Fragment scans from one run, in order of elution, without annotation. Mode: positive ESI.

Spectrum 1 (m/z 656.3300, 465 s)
peakList = {147.1164: 999, 600.2586: 270, 583.2485: 240, 469.0960: 184, 639.3107: 172, 526.1688: 129, 189.1637: 114, 416.7547: 102, 154.1022: 99, 469.5523: 92, 128.8298: 91, 313.0317: 83}

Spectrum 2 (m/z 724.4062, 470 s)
peakList = {706.6799: 999, 637.4149: 564, 675.4627: 547, 707.5785: 501, 693.5972: 331, 638.5245: 308, 673.4310: 297, 690.6397: 264, 705.5506: 263, 680.8157: 255, 552.4030: 243, 697.5629: 214, 647.7803: 188, 599.9337: 182, 621.3989: 179, 544.5951: 179, 497.5132: 169, 181.0587: 168, 702.3787: 158, 663.4479: 155, 592.5003: 144, 393.3431: 141}

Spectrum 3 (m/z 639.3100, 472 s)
peakList = {583.2468: 999, 527.1849: 306, 582.2441: 241, 639.3099: 160, 526.1827: 145, 394.0886: 84, 395.0904: 72, 393.0855: 46, 471.1224: 30, 337.0225: 29, 338.0259: 29, 339.0274: 27, 470.1191: 20}

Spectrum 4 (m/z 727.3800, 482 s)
peakList = {669.3290: 999, 613.2668: 381, 727.3832: 281, 670.3334: 205, 369.1819: 120, 614.2711: 69, 557.2058: 45, 104.1064: 27}

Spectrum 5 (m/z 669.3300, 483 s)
peakList = {613.2679: 999, 669.3304: 870, 369.1822: 622, 557.2062: 320, 614.2720: 228, 313.1197: 125, 370.1853: 83, 558.2089: 63, 283.1092: 54, 181.0260: 49, 245.0938: 32, 339.1720: 26, 383.1978: 22}

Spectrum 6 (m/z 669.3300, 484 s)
peakList = {613.3065: 999, 369.1768: 106, 557.2092: 105, 612.6754: 38}

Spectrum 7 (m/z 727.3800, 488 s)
peakList = {669.3290: 999, 727.3817: 393, 613.2666: 286, 369.1806: 79, 557.2070: 42}

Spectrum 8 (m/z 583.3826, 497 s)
peakList = {219.1737: 999, 527.1848: 111, 104.1067: 70, 526.1835: 55, 163.1118: 29, 283.2612: 25, 471.1207: 23, 395.0898: 23, 394.0941: 21}

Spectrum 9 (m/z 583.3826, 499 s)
peakList = {219.0944: 999, 527.1840: 353, 565.3142: 346, 525.3222: 159, 523.2265: 139, 526.1915: 119, 566.3918: 102, 495.3705: 66, 553.4016: 62, 539.1976: 58, 499.2632: 58, 339.2423: 48, 509.2061: 45, 453.2886: 42, 528.2305: 41, 524.2541: 39, 574.4206: 37, 482.4095: 37, 521.1918: 36, 498.3341: 34, 463.3552: 34, 481.3486: 32}

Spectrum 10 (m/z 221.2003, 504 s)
peakList = {203.1447: 999, 161.1350: 300, 175.1053: 220, 179.0676: 192, 163.1279: 180, 193.1279: 162, 165.0439: 109, 147.0586: 106, 125.1365: 96, 133.1477: 94, 177.0916: 83, 123.1238: 65, 113.0386: 63, 137.0604: 61, 159.1312: 60, 204.1475: 42, 121.0523: 35, 150.1909: 34, 95.0679: 33, 111.0504: 29, 131.0941: 26, 185.2234: 26}

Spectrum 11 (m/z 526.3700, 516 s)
peakList = {184.0729: 999, 185.0764: 384, 186.0772: 283, 104.1064: 53, 508.3656: 48, 470.1198: 25}

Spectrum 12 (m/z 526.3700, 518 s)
peakList = {508.3605: 999, 183.9947: 730, 185.0028: 324, 185.9742: 215, 507.5155: 98, 509.4423: 97, 506.3523: 38, 327.1469: 26}

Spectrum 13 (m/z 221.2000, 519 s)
peakList = {203.1297: 999, 175.0289: 233, 161.1841: 143, 151.0575: 129, 164.8502: 118, 137.1519: 105, 111.0076: 94, 177.1847: 93, 193.1918: 92, 163.0691: 85, 204.1073: 76, 179.1456: 71, 95.1052: 52, 123.0841: 51, 113.1342: 50, 189.2379: 43, 152.8286: 37, 109.1364: 37, 150.0810: 33, 121.0258: 24, 162.0808: 21}

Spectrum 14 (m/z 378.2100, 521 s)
peakList = {360.2537: 999, 361.2998: 969, 343.2521: 226, 99.0845: 220, 318.1743: 198, 248.2129: 152, 112.9433: 148, 115.0925: 147, 97.0824: 136, 179.1231: 133, 141.0619: 109, 101.0355: 109, 157.1725: 100, 356.1671: 98, 167.0785: 96, 123.0213: 93, 111.0417: 89, 109.1037: 85, 183.2253: 81, 195.1066: 76, 304.2061: 71, 137.0394: 70}

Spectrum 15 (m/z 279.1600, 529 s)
peakList = {205.0399: 999, 261.2037: 922, 243.1891: 343, 148.9935: 301, 123.0735: 182, 137.0272: 157, 95.1222: 148, 223.1532: 140, 219.1856: 135, 195.1186: 132, 165.1624: 130, 209.1696: 128, 151.1301: 106, 233.1284: 105, 191.1750: 94, 221.2327: 84, 179.1652: 75, 81.0855: 73, 109.0473: 70, 163.1151: 66, 203.2276: 59, 177.1810: 56}

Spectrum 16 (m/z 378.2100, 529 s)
peakList = {114.0659: 999, 99.0434: 791, 101.0591: 433, 113.0588: 418, 319.1995: 409, 115.0743: 399, 115.0691: 388, 136.1146: 381, 360.2186: 344, 332.3869: 334, 123.0799: 332, 186.9377: 330, 124.8281: 273, 91.9433: 269}

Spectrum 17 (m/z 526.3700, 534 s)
peakList = {184.0730: 999, 104.1066: 407, 185.0765: 350, 526.3756: 237, 186.0772: 201, 105.1099: 121, 508.3651: 103, 507.3629: 44, 343.3105: 21}

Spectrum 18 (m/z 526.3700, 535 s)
peakList = {507.4104: 999, 508.3297: 383, 184.0240: 253, 185.0105: 80, 506.6140: 28}

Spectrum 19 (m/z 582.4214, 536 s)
peakList = {524.3699: 999, 184.0728: 879, 104.1066: 652, 283.2621: 183, 506.3576: 171, 526.1812: 167, 367.1649: 66, 148.9125: 61, 436.4183: 60, 177.0927: 57, 208.8908: 51, 92.0551: 49, 560.1638: 49, 164.0748: 44, 164.0690: 42}

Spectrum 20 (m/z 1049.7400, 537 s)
peakList = {184.0730: 999, 525.3729: 608, 104.1066: 574, 524.3699: 405, 526.3754: 367, 185.0765: 179, 507.3627: 116, 105.1099: 96, 506.3593: 77, 508.3655: 62, 186.0772: 57, 124.9995: 31, 258.1097: 29, 527.3785: 27}

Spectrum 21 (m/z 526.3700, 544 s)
peakList = {184.0729: 999, 104.1065: 459, 185.0764: 409, 526.3747: 301, 186.0773: 267, 105.1099: 133, 508.3647: 124, 343.3105: 24, 298.1282: 20}

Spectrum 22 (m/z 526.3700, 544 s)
peakList = {508.4146: 999, 507.4157: 278, 184.0316: 202, 185.0196: 98, 186.0287: 52, 506.4360: 44, 509.3878: 30}

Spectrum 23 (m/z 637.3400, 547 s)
peakList = {637.3405: 999, 581.2844: 532, 353.1870: 416, 581.2098: 90, 525.2240: 84, 297.1245: 34, 525.1597: 33, 165.0309: 29, 241.0620: 21, 393.0858: 17}

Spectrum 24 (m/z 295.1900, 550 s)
peakList = {277.1888: 999, 263.2010: 398, 235.0764: 175, 207.0664: 125, 237.0992: 119, 137.0233: 113, 123.0358: 108, 249.1454: 96, 193.0982: 88, 221.2572: 87, 181.1581: 86, 179.0849: 76, 245.2175: 70, 253.1785: 68, 259.2669: 67, 149.0597: 61, 267.2518: 60, 109.0685: 53, 169.1208: 51, 195.1474: 49, 153.1308: 45, 199.2039: 44}

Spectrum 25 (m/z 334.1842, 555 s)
peakList = {317.1413: 999, 316.2664: 425, 97.0617: 361, 169.0298: 354, 115.0482: 304, 171.1219: 301, 149.0532: 273, 299.0926: 256, 167.1430: 253, 101.0467: 249, 109.1089: 203, 123.0142: 163, 157.0020: 152, 112.9842: 149, 204.1261: 143, 140.9834: 143, 111.0644: 133, 99.1021: 132, 271.2018: 97, 187.0705: 94, 257.2077: 90, 183.0719: 80}

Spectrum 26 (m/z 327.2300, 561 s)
peakList = {309.0948: 999, 251.0139: 310, 267.1850: 304, 253.1903: 205, 133.0080: 195, 291.2390: 180, 281.1425: 173, 123.0129: 170, 310.1752: 169, 239.1093: 164, 197.0801: 137, 265.1454: 114, 181.0960: 94, 195.0945: 93, 211.0934: 93, 283.0952: 93, 177.1135: 91, 137.0131: 86, 127.0408: 82, 221.1606: 80, 269.1581: 80, 183.1306: 75}

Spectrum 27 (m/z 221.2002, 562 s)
peakList = {203.0856: 999, 175.1284: 312, 163.1331: 245, 165.1215: 165, 179.2025: 161, 161.0414: 150, 177.1583: 131, 204.0829: 130, 123.0375: 120, 172.1709: 80, 137.0595: 70, 193.0176: 68, 109.1166: 67, 112.9808: 59, 95.0556: 56, 150.0475: 55, 162.0335: 54, 134.9981: 51, 118.9741: 50, 136.0945: 41, 133.1263: 40, 125.1089: 39}

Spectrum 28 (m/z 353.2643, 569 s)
peakList = {335.2922: 999, 293.2212: 275, 265.2132: 239, 307.2878: 195, 123.0366: 164, 295.2026: 162, 334.2963: 133, 317.3702: 122, 223.1723: 121, 279.2545: 107, 291.1134: 106, 253.2174: 92, 193.1320: 89, 209.1482: 72, 137.1198: 71, 195.0839: 61, 275.2284: 57, 309.1889: 55, 311.2893: 55, 221.2721: 55, 197.1334: 54, 111.0634: 54}

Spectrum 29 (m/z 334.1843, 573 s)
peakList = {317.2813: 999, 101.0070: 568, 149.1025: 390, 113.0916: 380, 171.0818: 374, 109.0791: 359, 97.0821: 355, 115.0163: 327, 169.1036: 282, 122.9847: 245, 299.1772: 230, 139.0730: 218, 167.0492: 218, 155.0117: 200, 111.1118: 198, 274.1619: 189, 157.1036: 185, 99.0857: 149, 271.2129: 139, 130.9514: 125, 241.2154: 122, 152.9759: 110}

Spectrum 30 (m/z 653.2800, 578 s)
peakList = {369.1813: 999, 597.2163: 449, 447.1680: 318, 541.1558: 153, 181.0256: 107, 621.3080: 56, 353.1866: 40, 329.0958: 37, 409.0615: 35, 267.1497: 32, 391.1058: 29, 373.1880: 23}

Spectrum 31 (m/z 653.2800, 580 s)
peakList = {369.1791: 999, 597.2691: 362, 447.1796: 291, 621.3870: 25, 596.4183: 23, 541.1888: 22}

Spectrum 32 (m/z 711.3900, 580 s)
peakList = {369.1813: 999, 447.1678: 291, 653.3344: 121, 621.3083: 61, 597.2721: 39}

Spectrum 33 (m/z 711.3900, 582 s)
peakList = {653.3591: 999, 369.1492: 163, 652.6136: 123, 447.1788: 29, 693.4362: 23, 651.1896: 22}

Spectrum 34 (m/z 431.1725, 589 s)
peakList = {375.1385: 999, 160.9751: 837, 319.1639: 431, 224.9949: 429, 335.2265: 235, 178.9983: 192, 311.2521: 129, 413.3120: 119, 279.1245: 68, 255.1351: 58, 357.1565: 44, 243.0676: 43, 395.2891: 38, 271.2572: 34, 320.9678: 33, 215.0970: 32, 367.2769: 24, 312.3657: 23, 371.2217: 22, 128.9037: 21, 343.2016: 20, 414.3596: 20}

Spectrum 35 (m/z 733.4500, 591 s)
peakList = {716.4737: 999, 698.4224: 343, 715.7651: 217, 635.5803: 159, 673.4249: 159, 660.4609: 92, 688.5308: 73, 604.4141: 63, 603.2031: 59, 647.9440: 38, 674.4529: 35, 687.6270: 33, 649.1379: 31, 724.8876: 31, 697.1671: 31, 547.6207: 30, 675.3469: 29, 714.9169: 28, 657.4625: 28, 313.2421: 27, 689.6387: 27, 613.2905: 25}

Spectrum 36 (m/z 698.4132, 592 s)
peakList = {642.4031: 999, 508.3280: 318, 452.2694: 186, 586.3728: 92, 191.1410: 49}

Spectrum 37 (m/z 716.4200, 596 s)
peakList = {410.1810: 999, 207.0923: 622, 548.1723: 413, 660.4874: 340, 699.6677: 217, 604.3209: 160, 698.1274: 124, 508.3610: 123, 191.1184: 95, 285.1934: 91, 699.0107: 91, 631.1369: 88, 503.2999: 87, 681.4990: 81, 658.4736: 71, 657.4044: 68, 659.5283: 64, 673.4821: 62, 631.9901: 55, 546.6753: 46, 165.0883: 45, 466.4897: 44}

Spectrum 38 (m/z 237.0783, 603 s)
peakList = {219.1227: 999, 179.0865: 145, 177.1009: 138, 191.1545: 76, 103.9970: 71, 201.2029: 67, 195.1876: 61, 108.9937: 59, 123.0815: 53, 125.0421: 46, 205.1830: 39, 163.0933: 37, 175.1438: 31, 126.9347: 31, 113.0446: 29, 193.2169: 29, 181.1364: 28, 191.8156: 28, 180.1817: 27, 209.1512: 26, 159.1688: 20, 139.0609: 20}

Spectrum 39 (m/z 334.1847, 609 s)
peakList = {317.1020: 999, 316.2310: 519, 171.0931: 496, 101.0458: 444, 169.0602: 414, 96.9840: 377, 114.9743: 344, 148.9630: 292, 109.0964: 284, 113.0803: 282, 299.1838: 251, 167.0734: 245, 204.0206: 198, 257.1526: 196, 122.9812: 191, 110.9554: 181, 155.0290: 173, 99.0238: 157, 140.9795: 152, 274.1863: 150, 156.9527: 143, 187.1305: 115}

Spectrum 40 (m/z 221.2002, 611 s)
peakList = {203.1506: 999, 163.1637: 190, 193.1338: 173, 175.1956: 168, 179.0963: 155, 204.0930: 124, 81.0315: 112, 177.2079: 99, 133.0286: 97, 125.0455: 77, 150.1669: 62, 136.0793: 56, 111.0875: 50, 147.1903: 47, 119.0745: 41, 157.1982: 30, 113.0717: 27, 131.0528: 22, 162.1538: 21, 69.0719: 20}

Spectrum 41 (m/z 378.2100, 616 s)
peakList = {113.9780: 999, 360.2053: 361, 361.2619: 350, 157.1280: 157, 343.0867: 135, 141.1369: 109, 165.1082: 86, 248.1283: 85, 318.2262: 79, 112.9790: 70, 99.0669: 68, 97.0927: 66, 110.9677: 62, 115.0854: 53, 109.0767: 50, 337.2783: 49, 191.1552: 44, 320.2040: 41, 334.1282: 37, 123.0779: 33, 333.3135: 33, 251.2656: 32}

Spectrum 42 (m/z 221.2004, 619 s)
peakList = {203.1250: 999, 163.0495: 231, 179.1102: 231, 175.1959: 203, 165.0630: 112, 204.1983: 103, 193.1592: 94, 135.8381: 90, 111.0604: 76, 109.1324: 76, 177.1237: 72, 125.0691: 52, 161.0275: 47, 150.1628: 42, 141.0952: 39, 145.0707: 31, 185.0914: 27}

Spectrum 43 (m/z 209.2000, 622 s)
peakList = {191.1354: 999, 151.0224: 253, 167.0361: 226, 149.1177: 218, 182.2036: 144, 139.1373: 138, 181.1396: 106, 163.1035: 90, 152.9883: 74, 123.0644: 74, 121.0607: 65, 152.0907: 63, 192.1303: 62, 177.0825: 59, 173.1198: 55, 135.1799: 55, 109.1099: 42, 113.0375: 39, 99.0810: 31, 100.1143: 31, 133.0450: 30, 85.0138: 29}

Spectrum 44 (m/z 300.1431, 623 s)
peakList = {283.2547: 999, 282.1877: 424, 240.1883: 123, 265.2310: 68, 257.0078: 65, 241.0495: 56, 264.0177: 55, 242.1674: 49, 254.2442: 40, 258.1761: 35, 171.0952: 34, 239.1343: 33, 236.2609: 31, 170.0734: 28, 237.2775: 25, 211.1104: 24, 123.1131: 20}

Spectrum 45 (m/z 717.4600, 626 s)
peakList = {700.4827: 999, 644.4285: 251, 699.6671: 158, 191.1043: 88, 532.1520: 80, 410.1777: 36, 588.3424: 36, 643.6068: 33}

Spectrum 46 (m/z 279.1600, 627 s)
peakList = {204.9808: 999, 261.1775: 703, 148.9437: 210, 243.0682: 120, 221.1262: 118, 167.0384: 111, 219.0715: 108, 233.1569: 103, 223.2120: 91, 122.9837: 89, 151.0171: 78, 179.1086: 72, 209.1934: 58, 191.1165: 44, 181.1819: 42, 177.1465: 40, 109.0258: 40, 137.0382: 39, 95.0594: 36, 165.2155: 35, 187.1295: 33, 201.2278: 31}

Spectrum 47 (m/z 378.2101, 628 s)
peakList = {360.2738: 999, 114.0234: 746, 361.2939: 603, 98.9677: 239, 318.1863: 213, 157.1310: 191, 113.0636: 175, 123.0855: 171, 111.0651: 154, 137.1821: 154, 248.2207: 153, 97.0712: 143, 141.0645: 132, 342.2886: 127, 142.0107: 117, 115.1537: 103, 343.3138: 102, 109.0732: 100, 195.2324: 86, 301.3141: 80, 350.4175: 70, 227.1221: 69}

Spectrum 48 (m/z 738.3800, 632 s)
peakList = {548.3236: 999, 720.6843: 144, 549.3201: 118, 721.4697: 116, 678.5369: 99, 679.5129: 68, 653.2241: 62, 703.4276: 62, 229.1149: 62, 719.5776: 58, 465.4307: 55, 520.2321: 45, 677.4659: 39, 693.7421: 36, 439.4958: 32, 681.3528: 31, 680.4802: 31, 581.2619: 31, 729.7886: 29, 661.5865: 29, 627.4553: 29, 700.0891: 27}

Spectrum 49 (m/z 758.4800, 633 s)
peakList = {184.0727: 999, 505.2319: 764, 283.2612: 96, 281.0508: 77, 359.0290: 71, 487.2165: 48, 429.0808: 47, 133.0853: 46, 137.1436: 44, 188.9870: 43, 515.5324: 40, 728.3419: 36, 170.0651: 33, 270.8744: 33, 176.7944: 31}

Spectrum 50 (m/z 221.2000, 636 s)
peakList = {203.1421: 999, 175.2066: 279, 161.1227: 278, 163.1606: 246, 179.1588: 180, 147.1412: 157, 177.0923: 103, 109.1454: 86, 193.0520: 81, 137.1044: 61, 189.1668: 57, 111.0531: 52, 125.0376: 51, 136.1665: 50, 113.1158: 50, 162.1228: 47, 122.1117: 46, 123.0194: 43, 107.1253: 31, 185.1931: 30, 165.1737: 30, 119.0091: 29}

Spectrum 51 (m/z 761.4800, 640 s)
peakList = {219.0994: 999, 744.4194: 181, 688.2793: 123, 203.0693: 63, 632.3356: 50, 576.1378: 49, 743.3359: 47, 520.1791: 24, 631.6003: 20}

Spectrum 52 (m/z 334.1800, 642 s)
peakList = {317.2713: 999, 299.1838: 263, 238.1870: 113, 252.2395: 104, 210.1333: 88, 97.0482: 88, 264.2356: 85, 100.9952: 80, 278.2335: 75, 115.0011: 75, 148.9945: 72, 212.1472: 69, 169.0553: 66, 171.0695: 64, 109.0474: 60, 250.2328: 56, 167.1467: 56, 113.0788: 54, 99.1017: 52, 187.1490: 46, 236.2496: 46, 137.0558: 45}

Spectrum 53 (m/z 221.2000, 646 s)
peakList = {203.1120: 999, 163.0417: 289, 175.1528: 250, 178.8483: 172, 161.1020: 160, 193.0903: 156, 109.0716: 152, 125.0042: 111, 177.1489: 106, 203.8914: 98, 149.0290: 86, 165.1148: 81, 189.1840: 67, 111.0782: 63, 154.9545: 55, 123.1073: 48, 179.9342: 45, 136.8870: 45, 113.0932: 44, 147.1150: 44, 185.8910: 31, 135.1500: 28}

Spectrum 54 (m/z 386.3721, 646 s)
peakList = {351.1869: 999, 123.0416: 997, 97.0645: 989, 368.3347: 908, 326.7693: 869, 105.9638: 842, 333.1458: 805, 273.1808: 760, 171.9928: 714, 274.2978: 709, 161.8592: 702, 161.8485: 681, 216.8944: 665}

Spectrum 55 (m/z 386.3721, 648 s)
peakList = {369.2203: 999, 368.2460: 671, 255.1822: 186, 351.2303: 157, 341.2800: 135, 326.3043: 132, 327.2259: 93, 350.1060: 84, 310.9200: 81, 169.1918: 80, 343.2261: 74, 328.4094: 57, 322.2829: 55, 271.1329: 53, 345.3446: 49, 253.1627: 48, 309.3258: 45, 183.1306: 41, 312.2393: 40, 342.2272: 39, 323.1831: 39, 297.3588: 39}

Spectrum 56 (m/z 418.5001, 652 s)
peakList = {358.4440: 999, 376.4545: 372, 377.4577: 107, 357.4380: 62, 375.4478: 23}

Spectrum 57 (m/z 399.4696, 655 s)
peakList = {358.4150: 999, 299.1198: 985, 381.1945: 356, 353.2595: 145, 199.0860: 132, 296.2735: 103, 376.3891: 100, 311.1765: 93, 339.1164: 90, 267.0880: 83, 382.2659: 70, 255.1801: 62, 363.2430: 39, 300.2225: 30, 281.0136: 30, 357.3470: 29, 383.2959: 27, 337.1818: 27, 269.2044: 26, 341.2102: 26, 252.9577: 26, 301.2637: 25}

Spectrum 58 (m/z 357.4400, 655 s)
peakList = {357.4382: 999, 356.4321: 121, 357.1458: 88, 357.3482: 7, 357.3079: 5}

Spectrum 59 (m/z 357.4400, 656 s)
peakList = {339.1473: 999, 283.0901: 267, 311.2442: 234, 265.1499: 211, 321.1793: 200, 297.2122: 179, 269.0986: 168, 340.1596: 168, 227.1483: 136, 208.9809: 128, 257.0804: 110, 239.1363: 106, 122.9807: 91, 225.0705: 87, 315.0797: 83, 136.9458: 81, 299.0864: 81, 197.0818: 80, 325.1889: 72, 113.0608: 70, 213.0412: 69, 313.1331: 58}

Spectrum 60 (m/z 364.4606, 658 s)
peakList = {347.2137: 999, 346.2683: 650, 305.1635: 277, 329.2907: 220, 277.1983: 171, 248.0898: 153, 307.1182: 129, 306.1711: 120, 304.2567: 118, 177.0672: 116, 321.2220: 116, 203.0722: 115, 112.9762: 105, 251.1150: 96, 99.0536: 92, 319.1464: 89, 111.1355: 88, 247.2261: 83, 123.0420: 82, 290.9483: 79, 303.2594: 78, 157.1416: 74}

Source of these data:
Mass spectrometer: LTQ Velos ETD
Method: LC-MS/MS lipidomics, positive mode
Run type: pooled QC
Study: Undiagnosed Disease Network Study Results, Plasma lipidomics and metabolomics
